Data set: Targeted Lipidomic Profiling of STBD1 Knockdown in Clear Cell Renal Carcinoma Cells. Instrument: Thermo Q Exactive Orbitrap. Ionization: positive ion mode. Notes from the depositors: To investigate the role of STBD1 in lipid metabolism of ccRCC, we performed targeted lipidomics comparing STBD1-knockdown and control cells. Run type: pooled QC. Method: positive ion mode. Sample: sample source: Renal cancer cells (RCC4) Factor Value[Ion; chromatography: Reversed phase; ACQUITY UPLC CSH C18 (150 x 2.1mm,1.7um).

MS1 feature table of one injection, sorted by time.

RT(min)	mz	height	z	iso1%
16.21	940.829	1.5e5	1	65
16.21	967.852	1.3e5	1	96
16.21	980.865	1.2e5	-	-
16.21	502.317	1.1e5	-	-
16.21	888.795	1.1e5	-	-
16.21	947.735	8.1e4	-	-
16.21	313.237	5.2e4	-	-
16.26	1098.923	1.9e5	-	-
16.29	902.743	8.6e5	-	-
16.29	207.572	8.1e5	-	-
16.29	976.834	6.6e5	1	63
16.29	299.258	5.5e5	-	-
16.29	906.850	5.3e5	-	-
16.29	892.713	5.2e5	1	58
16.29	1665.492	4.9e5	-	-
16.29	313.273	4.8e5	-	-
16.29	415.212	4.5e5	-	-
16.29	438.379	3.9e5	-	-
16.29	892.830	3.6e5	-	-
16.29	251.200	3.3e5	-	-
16.29	274.274	2.6e5	-	-
16.29	666.508	2.5e5	-	-
16.29	300.144	1.3e5	-	-
16.31	575.504	6.0e5	1	47
16.31	552.507	5.7e5	-	-
16.31	880.831	3.5e5	-	-
16.31	919.853	3.2e5	-	-
16.31	279.232	2.3e5	-	-
16.31	496.421	1.7e5	-	-
16.31	394.353	1.5e5	-	-
16.33	1541.442	6.6e5	-	-
16.33	890.818	6.0e5	1	57
16.33	1530.419	4.9e5	-	-
16.33	1543.438	3.8e5	-	-
16.33	912.802	3.6e5	1	52
16.33	932.864	3.5e5	1	85
16.33	918.847	2.9e5	-	-
16.33	869.701	2.4e5	-	-
16.36	938.817	4.1e5	1	61
16.36	661.075	2.9e5	1	26
